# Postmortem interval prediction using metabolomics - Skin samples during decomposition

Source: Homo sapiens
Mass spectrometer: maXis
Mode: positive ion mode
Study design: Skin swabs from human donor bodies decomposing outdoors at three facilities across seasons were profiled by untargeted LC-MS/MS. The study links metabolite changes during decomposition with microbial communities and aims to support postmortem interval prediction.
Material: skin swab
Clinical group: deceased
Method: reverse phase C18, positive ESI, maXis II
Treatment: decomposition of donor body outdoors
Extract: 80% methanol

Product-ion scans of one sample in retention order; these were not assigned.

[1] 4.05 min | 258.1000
TOP (>60%):
164.0790	163.0746
HIGH (25-60%):
258.1032	215.0223	105.0346
MID (5-25%):
240.1371	239.1320	239.0862	238.0949	214.9730	197.0139	181.1152	179.0009	174.9760	160.9869	106.0351	96.9979	84.0837

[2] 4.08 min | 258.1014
TOP (>60%):
240.1338	164.0829
HIGH (25-60%):
240.1937	239.1652	215.0237	178.9912	165.0854	106.0342
MID (5-25%):
247.2440	241.1778	241.1625	241.1375	223.1610	213.0581	184.1291	163.0698	115.0131	87.0442

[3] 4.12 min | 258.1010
TOP (>60%):
240.1945
MID (5-25%):
258.1011	241.2007	240.1301	215.0217	212.2012	197.0079	170.1157	164.0772	163.0741	160.9921	124.1140	105.0231
LOW (<5%):
239.1276	191.0623	179.7853	179.0009	152.1062

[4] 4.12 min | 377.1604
TOP (>60%):
258.0987
HIGH (25-60%):
375.2248	313.0963	295.0854	295.0571	277.0833	173.1191	160.9929
MID (5-25%):
377.1574	375.2555	357.2107	292.2209	259.1339	239.1290	197.0676	197.0117	190.1178	175.0949

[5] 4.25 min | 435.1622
TOP (>60%):
435.1614
MID (5-25%):
433.2138
LOW (<5%):
433.2560	432.2995	415.1819	378.1589	377.1486	337.0681	317.1349	311.1251	262.1084	261.1093	233.0812	233.0251	193.1160	189.1152	112.0767	95.0894

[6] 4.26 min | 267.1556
TOP (>60%):
267.1535
MID (5-25%):
251.1986	249.1644	249.1432	237.1151	207.0906	168.1421	105.0694
LOW (<5%):
248.1741	240.1421	239.1495	233.0741	220.1939	211.0097	209.1107	195.0338	154.0737	113.8626

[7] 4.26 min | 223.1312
TOP (>60%):
223.1278
MID (5-25%):
213.0594	211.0704	200.9565	189.1237	187.1476	174.1203	167.1080	162.1334	159.1143	139.0726	108.0578	79.0584

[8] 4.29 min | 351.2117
TOP (>60%):
351.2119
MID (5-25%):
349.1984	349.1626
LOW (<5%):
334.2363	333.2470	316.2029	315.1992	315.1594	307.1680	295.2045	291.1305	290.2154	274.7515	267.1296	236.1669	211.1570	205.1241	177.1369

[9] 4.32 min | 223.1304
TOP (>60%):
223.1298
MID (5-25%):
207.1458	195.1471	188.1299	177.1249	173.0080	163.1157	151.0581	145.1026	123.0807	107.0867	99.0715	97.9719	95.0780	83.0397
LOW (<5%):
217.0707	159.1222	138.0802

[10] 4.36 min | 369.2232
TOP (>60%):
369.2226
HIGH (25-60%):
367.2057
MID (5-25%):
367.1461	282.1395	281.1365	277.2162	254.1385	209.1144
LOW (<5%):
353.2661	351.2210	349.2026	323.1797	275.1987	236.0932	213.1438	210.1189	195.1011	189.1033

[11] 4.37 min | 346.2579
TOP (>60%):
346.2532	293.2059	141.1287
HIGH (25-60%):
327.1928	275.1985	211.1307	209.1134	189.1029	184.1726	179.1530	173.1174	170.1157	163.1122	163.0819	125.0986	111.0778	97.0677	95.0897

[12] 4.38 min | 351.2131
TOP (>60%):
351.2117
MID (5-25%):
349.2017
LOW (<5%):
349.1082	335.2552	335.2157	318.2382	309.1893	277.2051	275.1842	265.1378	254.2213	242.2088	235.1278	220.1666	185.0867	165.1350	155.0770	133.0778

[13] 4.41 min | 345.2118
TOP (>60%):
345.2081	327.1992	163.0742
HIGH (25-60%):
309.1932	164.0773
MID (5-25%):
328.1992	327.1465	311.2136	273.1902	191.0895	170.1166	169.1207	159.1059	133.0996	107.0878	106.0379	105.0355	99.0835

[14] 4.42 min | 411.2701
TOP (>60%):
411.2736
HIGH (25-60%):
409.2562	228.1993
MID (5-25%):
409.2055	395.2937	393.2330	361.0945	341.1610	311.1967	283.1522	277.2032	235.1663	226.1755	222.1490	211.0924	207.1354	181.0176	175.0937

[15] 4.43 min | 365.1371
TOP (>60%):
365.1347
MID (5-25%):
363.2190	363.1793	293.1386
LOW (<5%):
321.1868	294.1422	293.0964	280.0171	268.0975	257.0742	243.1080	243.0855	189.1073	173.0949	161.1281	121.0996	121.0567	97.0308

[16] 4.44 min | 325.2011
TOP (>60%):
323.1868	307.1884	307.1540	291.1866	273.1833	111.0883
HIGH (25-60%):
323.1585	290.2058	289.1779	289.1527	285.1052	263.1996	261.1819	234.1528	233.1968	167.0898	161.0939	121.1036

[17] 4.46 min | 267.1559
TOP (>60%):
267.1553
MID (5-25%):
265.1719	265.1397	251.2022	250.1710	249.1879	249.1382	233.1613	231.1810	204.1421	203.1792	185.0805	179.1073	166.1667	156.0785	145.0913	127.0757	111.0812

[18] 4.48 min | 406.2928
TOP (>60%):
406.2927
HIGH (25-60%):
387.2349
MID (5-25%):
404.1959	389.2958	372.2477	367.1865	346.1957	293.2261	274.2220	248.0922	246.2259	233.0684	228.1637	228.0335	171.1192	156.0772	151.1205	135.1177

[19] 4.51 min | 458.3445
TOP (>60%):
456.2732	456.2491	441.2592	440.3342	439.2309	422.2370	326.2203	268.2259
HIGH (25-60%):
456.3382	455.2437	441.3456	261.1146	213.1092	198.1460	172.1260	169.0694	163.1224	155.0807

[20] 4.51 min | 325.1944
TOP (>60%):
325.1965
HIGH (25-60%):
291.1879
MID (5-25%):
309.2113	307.1933	298.2389	293.2001	289.1644	281.2197	280.2309	264.1704	263.1848	251.1214	195.1209	172.0953	171.1003	165.1250	109.0671	95.0843

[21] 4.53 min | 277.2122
TOP (>60%):
277.2115
HIGH (25-60%):
105.0675
MID (5-25%):
275.2077	261.1969	249.1770	241.2044	241.1789	233.1424	233.1161	221.1537	219.0459	197.1221	189.0143	187.1371	157.0873	122.1010	115.0755	107.0849

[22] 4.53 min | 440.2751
TOP (>60%):
440.2717
MID (5-25%):
438.3313	438.2958	438.2401	424.3039	424.2490	423.2768	422.2719	422.2108	312.1833	281.1347	278.1993	275.2219	274.2110	267.1243	233.0760	183.1219
LOW (<5%):
253.1860

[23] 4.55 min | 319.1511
TOP (>60%):
319.1508
MID (5-25%):
317.0889	302.2396	301.1710	189.0863	175.1092	163.1355	163.0533	105.0215
LOW (<5%):
317.1741	300.1133	272.2096	259.0825	247.1677	197.1032	174.1319	118.0929	97.0692

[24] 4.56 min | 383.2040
TOP (>60%):
383.2043	381.2331
MID (5-25%):
381.1881	381.1381	380.2151	367.2506	345.2266	345.1947	323.2448	295.2263	252.1607	211.0981	195.0844	186.1457	166.0887	125.0687	121.1039	109.0611

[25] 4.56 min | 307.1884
TOP (>60%):
305.1744	291.1817	273.1898
HIGH (25-60%):
290.1676	289.1701	288.1577	274.2063	232.1561	229.1170	221.1158	193.1239	176.8532	164.1494	163.1019	159.0229	149.0629	111.0779	99.0707

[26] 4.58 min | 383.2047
TOP (>60%):
383.2033
HIGH (25-60%):
381.2117	196.1734
MID (5-25%):
367.2394	367.1188	364.2231	347.2146	335.2328	325.2014	293.2102	279.1598	245.0568	209.0468	207.1328	195.0918	195.0769	168.0848	125.0961

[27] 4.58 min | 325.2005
TOP (>60%):
325.1965
HIGH (25-60%):
323.2704	323.2269	323.1843	323.1563	309.2076	307.1869	291.1959	290.1656	289.1829	198.1431	167.1099	139.1105	125.0948
MID (5-25%):
319.1417	215.1805	153.0941	95.0839

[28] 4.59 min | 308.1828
TOP (>60%):
308.1830
MID (5-25%):
306.2154	291.1887	289.1841
LOW (<5%):
306.1696	291.2374	288.1823	275.1839	273.1770	271.1799	263.1950	227.0667	193.1210	192.1033	177.1302	165.1239	149.0957	126.0932

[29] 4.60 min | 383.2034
TOP (>60%):
383.2000	381.1805	381.0953
HIGH (25-60%):
381.2195
MID (5-25%):
381.3258	366.1517	365.2234	363.2054	327.2081	291.1964	253.1487	239.0984	211.1005	197.1202	195.1066	175.1225	155.1491	125.0993

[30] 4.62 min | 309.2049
TOP (>60%):
307.1955	293.2129	291.1859
HIGH (25-60%):
289.1847	275.1828	273.1876	175.1088	151.1093	135.0775	107.0882
MID (5-25%):
267.1561	247.2011	247.1603	207.1832	207.1413	177.1280	117.0725	105.0404

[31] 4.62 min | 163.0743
TOP (>60%):
163.0732	105.0339
MID (5-25%):
107.0724	106.0341

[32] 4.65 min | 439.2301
TOP (>60%):
437.2522
HIGH (25-60%):
437.3483	437.2125	437.1753	422.2523	420.2667	402.2180	342.1912	302.0748	293.2126	263.0784	253.1450	229.1342	211.0942	203.1778	179.1037	133.1044	100.0776

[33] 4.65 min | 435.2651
TOP (>60%):
435.2701
MID (5-25%):
433.3201	433.2600	433.1917	399.1833	397.1968	375.1790	282.0934	265.1151	248.1916	245.1584	239.1654	229.1502	227.1698	148.0588	147.1175	129.0491	121.0237

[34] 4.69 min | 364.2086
TOP (>60%):
364.2086
HIGH (25-60%):
211.0932
MID (5-25%):
362.2842	362.2368	263.1256	249.1094	248.1255	195.0996	189.0912	179.1067	178.9749	176.1051	147.1132	97.0678
LOW (<5%):
345.2430	281.8429	280.2340	111.0394

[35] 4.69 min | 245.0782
TOP (>60%):
226.1459	199.1728	194.0839	162.0651	125.0950	119.0902	105.0221
HIGH (25-60%):
234.1238	229.1101	227.1300	227.0365	226.2220	226.1091	209.1224	198.1783	184.1777	118.0439	110.9769

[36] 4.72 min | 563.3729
TOP (>60%):
563.3718
MID (5-25%):
561.3458	561.3154	560.4211	560.3412	549.2888	351.2273	337.1015	323.1696	279.0764	261.1151	233.0751	228.1311	227.1246	182.1159
LOW (<5%):
543.2635	278.2248	261.0500

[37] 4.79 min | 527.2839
TOP (>60%):
527.2866
MID (5-25%):
525.4008	525.3317	525.2794	524.3905	453.2324	340.2454	321.1863	300.2981	285.1306	265.1431	261.0892	253.1492	241.1529	233.0778	212.0961	198.1519	95.0884

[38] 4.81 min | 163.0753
TOP (>60%):
163.0780
MID (5-25%):
106.0368	105.0320
LOW (<5%):
127.0980

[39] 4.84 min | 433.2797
TOP (>60%):
433.2768
HIGH (25-60%):
137.0448
MID (5-25%):
278.1754
LOW (<5%):
431.2793	431.2390	431.1758	413.2440	413.1822	345.2122	306.2124	300.1819	297.2350	274.2040	269.1250	220.0905	185.1111	163.1143	139.0474

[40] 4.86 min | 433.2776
TOP (>60%):
137.0483
HIGH (25-60%):
431.2109	415.2954	329.1713	233.0810	109.0969
MID (5-25%):
415.2273	307.1248	278.1779	277.2111	246.1296	233.1693	217.0839	200.1570	195.1372	189.1122	173.0815	113.0551

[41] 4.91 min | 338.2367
TOP (>60%):
338.2379
MID (5-25%):
336.2394	336.1661	335.2003	320.2312	319.2384	319.2012	301.2035	293.2060	276.1883	230.1207	225.0786	223.0564	182.1138	167.1450	165.0918	147.0732	121.1059

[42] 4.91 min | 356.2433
TOP (>60%):
168.1385
HIGH (25-60%):
356.2446	293.2182	181.1197
MID (5-25%):
338.1853	302.1761	241.0798	229.1056	227.1298	193.0990	186.1520	182.1179	165.0870	155.1066	139.1042	102.0928	99.0863	95.0898

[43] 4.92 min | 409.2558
TOP (>60%):
409.2550
MID (5-25%):
407.2416
LOW (<5%):
407.1817	393.2102	389.2333	369.1763	351.1640	335.1886	317.2138	294.2238	293.2035	269.1282	243.1394	181.0365	177.1699	173.1238	149.0786	135.1196

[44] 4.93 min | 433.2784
TOP (>60%):
433.2748
HIGH (25-60%):
415.2832	137.0458
MID (5-25%):
431.2736	431.2317	416.2458	414.2847	413.2225	374.2419	335.1663	328.1627	295.2210	233.0830	229.1349	227.1255	207.1502	191.0571	137.0143

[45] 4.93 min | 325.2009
TOP (>60%):
323.2180	323.1917	309.2032	307.2177	307.1823	291.1964
HIGH (25-60%):
289.2073	289.1757	263.1982	211.0874	197.0843	186.1443	180.1162	167.1044	161.0996	123.0822	113.0653	111.1126

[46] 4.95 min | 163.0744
TOP (>60%):
163.0712
HIGH (25-60%):
105.0363
MID (5-25%):
105.0086	91.0412

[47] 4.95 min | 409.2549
TOP (>60%):
409.2512
MID (5-25%):
407.2942	407.2494	407.2204	407.1884	393.2517	294.2105	293.2235	291.1874	271.1605	231.1032	153.1247
LOW (<5%):
391.2275	351.1745	326.2211	233.0853	209.1098	183.1290

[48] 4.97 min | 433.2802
TOP (>60%):
137.0446
HIGH (25-60%):
415.2761
MID (5-25%):
431.3274	431.2545	431.2221	417.2406	416.3157	415.2278	397.2224	275.1597	267.0947	233.0770	227.1375	213.1401	202.1364	145.0644	128.1168	120.0515

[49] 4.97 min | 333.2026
TOP (>60%):
333.2017
MID (5-25%):
331.1967	297.2351	287.1926	279.2301	183.0305	175.0972	153.1312	149.0610	107.0845	95.0728
LOW (<5%):
331.1718	317.2408	301.0764	215.1309	163.1143	141.1275	97.1056

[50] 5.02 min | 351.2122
TOP (>60%):
351.2119
MID (5-25%):
349.1955	279.1602	137.0543
LOW (<5%):
349.2752	317.1502	291.1606	277.1974	263.0938	258.1888	251.1192	237.1539	233.2115	203.0569	179.1090	126.0956	114.1009	109.0988

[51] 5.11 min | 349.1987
TOP (>60%):
349.1944	275.1231
MID (5-25%):
347.1862	276.1251	275.1982	273.1641	261.1050	246.2265	233.1069	203.1062	151.0629	127.1123	109.1042
LOW (<5%):
331.1833	247.1219	221.1187	207.0200	188.0954

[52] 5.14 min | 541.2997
TOP (>60%):
541.2986
MID (5-25%):
539.3520	539.2882	335.2189	261.1074
LOW (<5%):
538.3422	522.3221	369.2177	353.2010	351.2090	333.1708	295.2255	277.2184	227.1426	211.1035	195.1021	193.1214	171.0942

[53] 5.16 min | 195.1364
TOP (>60%):
195.1354
HIGH (25-60%):
151.1107	149.1275
MID (5-25%):
193.0439	191.8284	177.1259	176.1222	167.1484	160.1166	159.1185	150.1264	133.1013	133.0666	121.1009	111.0831	109.0584	99.0707	93.0667

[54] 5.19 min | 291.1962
TOP (>60%):
291.1942	120.0805	91.0530
HIGH (25-60%):
275.1950	274.1801	149.0580
MID (5-25%):
273.1910	273.1657	245.1939	218.0793	217.2010	179.1294	171.1002	154.0797	133.0963	127.1159	107.0875	95.0525

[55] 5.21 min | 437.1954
TOP (>60%):
435.2859
MID (5-25%):
435.3218	418.2688	418.2291	417.2622	403.2513	325.1759	272.2165	267.1906	261.0977	251.1809	239.1799	189.1204	177.1659	123.0392	121.0379	109.0993	95.0415

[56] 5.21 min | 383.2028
TOP (>60%):
381.1246
HIGH (25-60%):
381.2002	365.1755	363.2103	295.2204	277.2233	95.0849
MID (5-25%):
367.2439	366.3502	363.1447	344.1693	295.1835	277.1483	245.0427	225.1070	194.1270	193.1131	175.1064

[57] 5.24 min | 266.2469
TOP (>60%):
266.2468
HIGH (25-60%):
249.1809
MID (5-25%):
251.1534	248.1334	235.2009	235.1767	231.1693	222.1567	163.0720	140.0942	125.1369	119.0878	114.0907	100.0740	95.0748	95.0593	93.0645	89.0139

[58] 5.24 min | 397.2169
TOP (>60%):
395.2409	369.1965
HIGH (25-60%):
395.1689	373.1536	359.2646	353.2002	351.1580	281.2301	269.0257	244.2103	242.2142	195.1251	193.1926	192.0766	168.1304	137.0648	115.0803	97.0630

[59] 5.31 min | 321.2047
TOP (>60%):
321.2027	220.1331
HIGH (25-60%):
319.1819	305.2304	303.1704	301.2054	276.2127	276.1856	276.1433	232.1766	205.0835	200.1444	193.1284	179.1205	154.0718	151.0800	119.0814	99.0442

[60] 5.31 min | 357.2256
TOP (>60%):
357.2220	355.2849	179.0703	163.0727
HIGH (25-60%):
319.1999	261.2163	180.0795	175.0941	142.1160	139.1132	121.0257	95.0877
MID (5-25%):
327.1340	299.1337	220.1590	183.1792	105.0342	95.0533

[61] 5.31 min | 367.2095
TOP (>60%):
365.1331
HIGH (25-60%):
367.2074	365.2289	365.1834
MID (5-25%):
351.1568	335.2164	333.2666	309.2003	293.2152	291.1782	239.1453	219.1378	211.0952	210.1195	186.1334	134.0483	100.0432	99.0816

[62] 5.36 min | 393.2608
TOP (>60%):
393.2555
MID (5-25%):
391.2478	391.1974	387.2071	369.1909	277.2173	265.1411	261.1947
LOW (<5%):
377.2637	317.2106	293.1142	282.1501	227.1327	184.0721	175.1047	151.1364	123.1048	105.0306

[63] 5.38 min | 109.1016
TOP (>60%):
109.1035
MID (5-25%):
107.0850

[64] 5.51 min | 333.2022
TOP (>60%):
333.2021	149.0596
MID (5-25%):
279.2226	150.0592
LOW (<5%):
331.1983	317.2260	315.1715	315.1105	297.1995	285.0581	235.2024	195.0727	179.0033	165.1239	160.9917	141.1136	105.0348	105.0191

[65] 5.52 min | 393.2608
TOP (>60%):
393.2588
LOW (<5%):
391.3196	391.2466	373.2527	348.1591	311.0806	310.1376	296.2061	283.0879	282.1039	277.2418	219.1040	215.1298	197.1248	177.1230	163.0717	145.1017	112.9741

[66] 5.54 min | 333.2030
TOP (>60%):
333.2018	149.0596
MID (5-25%):
331.1834
LOW (<5%):
317.2041	316.2288	315.1709	279.2336	246.1413	189.1137	180.0793	161.1280	150.0661	149.0247	149.0177	135.1187	122.1060	105.0300	97.0986

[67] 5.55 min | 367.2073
TOP (>60%):
365.1356	207.1008
HIGH (25-60%):
367.2110
MID (5-25%):
365.2259	325.1473	291.1943	273.1881	251.1195	249.1462	221.1156	208.1030	195.0939	193.1229	183.1023	141.0925	123.1127	95.0095
LOW (<5%):
350.2239

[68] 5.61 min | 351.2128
TOP (>60%):
351.2113
HIGH (25-60%):
349.1854	233.0788	223.0901
MID (5-25%):
349.2325	335.2140	295.2248	247.1564	239.1159	233.0004	213.1487	196.1365	195.0996	151.0668	123.0053	122.9861	112.0715	99.0795

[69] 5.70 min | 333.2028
TOP (>60%):
333.2004
HIGH (25-60%):
149.0595
LOW (<5%):
331.1996	309.1974	297.2459	291.1902	279.2339	257.2274	251.2070	213.1020	195.0696	189.1204	174.1595	164.0723	150.0621	145.0868	109.0995	105.0317

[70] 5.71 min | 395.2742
TOP (>60%):
395.2755
MID (5-25%):
393.2578	303.2264	223.1288
LOW (<5%):
393.1392	379.2747	377.2306	325.1600	296.2024	252.1270	249.1543	245.0532	221.1056	193.0769	189.1173	169.1342	158.1173	100.0403

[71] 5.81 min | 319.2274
TOP (>60%):
319.2227
MID (5-25%):
317.2119	301.2129	301.1904	299.2000	207.0253	204.0912	147.1160
LOW (<5%):
316.8120	303.2163	281.2423	243.1355	219.0889	202.0948	149.0565	125.0517	95.0879	83.0900

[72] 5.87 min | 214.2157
TOP (>60%):
214.2191
MID (5-25%):
195.1657	177.1311	173.1272	159.1265	156.9851	149.1236	99.0620	95.0898	92.0562	85.1012

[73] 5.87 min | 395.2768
TOP (>60%):
395.2793	393.2641
HIGH (25-60%):
279.2332
MID (5-25%):
393.3547	393.2204	378.2594	375.2977	313.2323	311.2136	223.1599	215.1923	213.1112	195.1049	193.1550	179.1448	173.1213	147.0801	87.0428

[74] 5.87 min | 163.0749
TOP (>60%):
105.0344
HIGH (25-60%):
145.0612
